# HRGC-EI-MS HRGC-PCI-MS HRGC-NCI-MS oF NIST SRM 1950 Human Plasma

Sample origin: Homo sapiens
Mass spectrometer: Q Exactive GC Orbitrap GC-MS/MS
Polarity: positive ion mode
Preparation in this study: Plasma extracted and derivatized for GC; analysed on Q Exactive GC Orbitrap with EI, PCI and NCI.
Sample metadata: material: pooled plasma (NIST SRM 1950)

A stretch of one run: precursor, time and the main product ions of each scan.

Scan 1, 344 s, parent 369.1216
73.0469 ... 44%
91.0575 ... 9%
106.1094 ... 6%
147.0657 ... 31%
149.0450 ... 100%
167.0554 ... 30%
248.9889 ... 13%
253.9816 ... 5%
265.0204 ... 14%
266.9992 ... 16%
281.0514 ... 23%
283.0305 ... 15%
299.0618 ... 56%
356.7064 ... 5%

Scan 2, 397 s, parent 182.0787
55.0542 ... 9%
58.0287 ... 7%
60.0244 ... 10%
68.9948 ... 100%
78.0151 ... 6%
90.0351 ... 11%
112.0371 ... 7%
140.0320 ... 63%

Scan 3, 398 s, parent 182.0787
55.0542 ... 9%
58.0288 ... 6%
60.0244 ... 12%
68.9948 ... 100%
78.0151 ... 8%
90.0351 ... 10%
110.0213 ... 5%
112.0369 ... 8%
140.0319 ... 56%

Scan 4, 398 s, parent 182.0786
55.0542 ... 4%
58.0287 ... 6%
60.0245 ... 9%
68.9948 ... 100%
78.0151 ... 9%
90.0350 ... 9%
93.0375 ... 5%
112.0369 ... 11%
140.0320 ... 55%

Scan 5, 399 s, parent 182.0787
55.9177 ... 5%
58.0287 ... 7%
60.0244 ... 9%
68.9948 ... 100%
90.0350 ... 15%
106.0078 ... 6%
108.0258 ... 5%
112.0368 ... 10%
132.9557 ... 6%
137.8571 ... 5%
138.0038 ... 6%
140.0319 ... 71%

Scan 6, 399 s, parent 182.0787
55.0542 ... 5%
58.0287 ... 5%
60.0245 ... 9%
68.9948 ... 100%
78.0151 ... 11%
90.0351 ... 10%
110.0215 ... 6%
112.0369 ... 9%
140.0319 ... 68%

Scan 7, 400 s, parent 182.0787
55.0542 ... 9%
58.0287 ... 5%
60.0244 ... 14%
68.9948 ... 100%
78.0151 ... 9%
90.0351 ... 13%
110.0214 ... 5%
112.0369 ... 6%
128.0319 ... 5%
140.0320 ... 61%

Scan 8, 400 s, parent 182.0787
55.0542 ... 10%
58.0288 ... 7%
60.0244 ... 14%
68.9947 ... 100%
78.0151 ... 10%
90.0351 ... 14%
112.0369 ... 10%
128.0319 ... 5%
140.0320 ... 59%

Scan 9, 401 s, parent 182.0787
55.0542 ... 10%
58.0287 ... 10%
60.0245 ... 13%
68.9948 ... 100%
78.0151 ... 5%
90.0351 ... 15%
110.0213 ... 4%
112.0369 ... 11%
140.0320 ... 67%

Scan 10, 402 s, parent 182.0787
55.0542 ... 8%
58.0287 ... 7%
60.0244 ... 9%
68.9948 ... 100%
78.0151 ... 6%
84.0808 ... 4%
90.0351 ... 15%
110.0213 ... 5%
112.0369 ... 11%
140.0319 ... 66%

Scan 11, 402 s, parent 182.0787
55.0542 ... 8%
58.0288 ... 7%
60.0244 ... 13%
68.9948 ... 100%
78.0151 ... 10%
90.0351 ... 11%
110.0214 ... 5%
112.0370 ... 11%
140.0320 ... 58%

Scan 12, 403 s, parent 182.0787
55.0542 ... 7%
58.0287 ... 6%
60.0244 ... 12%
68.9948 ... 100%
78.0152 ... 10%
90.0351 ... 11%
110.0212 ... 6%
112.0370 ... 8%
128.0319 ... 4%
140.0319 ... 61%

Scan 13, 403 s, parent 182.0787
55.0542 ... 9%
58.0287 ... 6%
60.0244 ... 11%
68.9948 ... 100%
78.0151 ... 10%
90.0351 ... 11%
110.0213 ... 4%
112.0370 ... 10%
128.0319 ... 5%
140.0319 ... 66%

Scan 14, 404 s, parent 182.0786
55.0542 ... 8%
58.0287 ... 5%
60.0244 ... 9%
68.9947 ... 100%
78.0151 ... 10%
90.0351 ... 11%
112.0370 ... 12%
128.0320 ... 5%
140.0319 ... 64%

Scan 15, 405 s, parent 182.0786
55.0542 ... 14%
56.9960 ... 5%
60.0245 ... 13%
60.0660 ... 6%
68.9948 ... 100%
76.0583 ... 5%
78.0151 ... 12%
85.0673 ... 5%
90.0351 ... 13%
97.9639 ... 6%
112.0367 ... 6%
137.0217 ... 6%
140.0320 ... 75%

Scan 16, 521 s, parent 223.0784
56.0743 ... 5%
65.0386 ... 17%
73.0469 ... 8%
95.0494 ... 6%
113.1497 ... 5%
121.0285 ... 100%
121.0397 ... 35%
148.9045 ... 5%
149.0599 ... 53%
169.0681 ... 38%
197.0992 ... 6%

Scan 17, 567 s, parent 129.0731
58.0287 ... 10%
73.0469 ... 43%
75.0262 ... 5%
91.0575 ... 100%
93.0367 ... 6%

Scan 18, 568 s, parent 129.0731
58.0288 ... 10%
61.0104 ... 5%
73.0469 ... 81%
75.0262 ... 6%
75.9294 ... 4%
91.0575 ... 100%
117.9975 ... 5%
121.9366 ... 5%

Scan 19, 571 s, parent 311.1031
67.0318 ... 6%
70.0652 ... 100%
73.0469 ... 18%
84.9490 ... 6%
85.0403 ... 5%
91.0574 ... 6%
98.0600 ... 6%
145.8387 ... 6%
147.1016 ... 5%
193.0585 ... 67%
254.0096 ... 6%
285.2119 ... 5%
306.6677 ... 5%
311.1031 ... 7%

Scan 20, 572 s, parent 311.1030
70.0652 ... 100%
73.0469 ... 11%
91.0574 ... 6%
193.0585 ... 53%
251.7381 ... 5%

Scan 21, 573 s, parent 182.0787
55.0542 ... 10%
58.0287 ... 4%
60.0244 ... 9%
68.9947 ... 100%
78.0150 ... 13%
90.0350 ... 11%
110.0213 ... 5%
112.0369 ... 14%
140.0319 ... 92%

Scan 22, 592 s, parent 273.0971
67.0179 ... 5%
73.0469 ... 100%
91.0575 ... 41%
183.0473 ... 14%
